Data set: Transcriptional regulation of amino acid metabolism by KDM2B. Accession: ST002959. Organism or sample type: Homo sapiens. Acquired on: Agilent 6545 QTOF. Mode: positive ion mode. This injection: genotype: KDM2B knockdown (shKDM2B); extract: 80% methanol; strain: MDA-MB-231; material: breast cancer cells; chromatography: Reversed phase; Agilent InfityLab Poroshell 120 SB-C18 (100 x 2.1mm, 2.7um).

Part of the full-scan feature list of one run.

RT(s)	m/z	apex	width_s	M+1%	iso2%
193	203.1388	1.4e6	4	-	-
193	270.1443	2.7e5	22	13	-
194	101.0600	2.9e5	397	-	-
194	244.6446	2.3e5	4	20	-
194	373.2070	1.4e5	5	-	-
196	469.1054	2.9e5	5	14	9
196	204.0860	2.1e5	5	-	-
196	209.9818	2.0e5	123	-	-
196	253.1176	1.5e5	4	23	-
197	144.0654	4.7e5	7	-	-
197	161.9810	2.9e5	17	-	-
198	193.9869	2.9e5	30	-	-
198	240.0934	1.4e5	4	18	-
199	499.1153	3.1e5	4	17	8
199	200.0915	2.8e5	5	-	-
199	263.1594	2.5e5	4	-	-
199	218.1016	1.8e5	5	-	-
200	91.0393	1.9e5	36	-	-
200	388.1761	1.8e5	4	29	-
201	189.1231	6.0e5	4	-	-
201	328.1501	2.0e5	23	-	-
202	310.1387	7.3e5	4	18	2
204	151.0964	1.1e6	4	-	-
204	168.1229	6.2e5	4	-	-
204	196.1541	5.2e5	4	-	-
204	85.0653	2.0e5	4	-	-
204	240.1610	1.5e5	3	-	-
204	362.1552	1.5e5	4	17	-
205	215.0478	2.0e5	4	-	-
206	220.0631	1.3e5	5	-	-
207	253.1175	2.2e5	4	15	-
208	297.1073	5.7e5	4	14	-
208	222.0424	1.7e5	4	-	-
209	194.1170	5.4e5	32	-	-
210	204.1227	2.4e5	6	9	-
210	308.0731	6.9e5	4	9	8
210	324.0674	3.1e5	5	10	11
210	287.0759	2.2e5	4	24	-
210	573.1455	1.4e5	4	18	-
211	217.1539	3.2e5	4	-	-
212	318.1651	2.5e5	4	16	-
212	481.1043	1.7e5	6	19	9
212	209.0915	1.1e6	4	11	-
212	311.1225	3.1e5	4	14	-
212	314.0908	2.8e5	4	25	-
215	236.0336	2.8e5	5	-	-
215	189.0429	1.9e5	5	-	-
215	252.1604	1.7e5	5	-	-
215	219.1740	1.5e5	12	-	-
215	205.0155	3.2e5	4	-	-
215	192.1206	2.2e5	4	-	-
215	224.1276	1.3e5	83	-	-
216	323.0681	2.1e5	4	33	-
216	394.1278	1.5e5	5	16	-
218	294.1441	5.4e5	4	16	-
218	372.2107	8.3e5	4	34	-
218	367.1496	1.6e5	4	22	11
220	401.2144	2.0e5	4	22	-
220	160.0755	9.7e5	4	-	-
220	215.0478	1.7e5	4	-	-
221	362.1551	3.3e5	4	15	3
221	267.1334	2.5e5	5	-	-
223	281.1124	6.7e5	4	13	-
223	295.0958	1.4e5	4	18	-
225	144.0477	1.3e6	5	-	-
225	194.0479	1.3e6	4	-	-
225	260.1599	3.9e5	4	10	-
225	440.1667	1.8e5	4	20	-
226	378.1326	1.8e5	4	19	-
228	298.1141	1.5e5	4	10	-
229	380.1123	1.8e5	4	22	-
230	267.0972	1.0e6	4	-	-
230	247.1281	4.6e5	4	-	-
231	166.9846	2.8e5	54	-	-
231	204.1226	2.5e5	5	-	-
231	483.1205	2.5e5	4	19	8
231	125.0388	1.6e5	67	-	-
232	304.1497	2.1e5	4	12	-
233	235.1105	3.5e5	4	18	-
233	376.1708	2.3e5	3	-	-
233	248.1488	1.9e5	4	-	-
233	127.0389	3.9e5	24	-	-
233	90.0917	3.5e5	107	-	-
234	105.0701	2.4e5	5	-	-
234	271.0739	2.2e5	7	-	-
234	219.1336	2.1e5	3	-	-
235	297.0290	1.2e6	5	10	-
235	266.0103	6.3e5	5	-	-
235	250.0380	5.9e5	6	21	-
235	549.1544	2.4e5	4	-	-
235	714.2322	2.0e5	3	41	-
235	204.0416	1.7e5	3	-	-
235	385.0843	1.6e5	4	-	-
235	550.1607	1.5e5	3	-	-
235	286.9998	1.4e5	5	-	-
235	94.0417	9.5e5	4	-	-
235	91.0546	9.2e5	5	-	-
235	93.0702	5.9e5	4	-	-
235	430.0813	4.3e5	5	33	-
235	109.0648	4.3e5	5	-	-
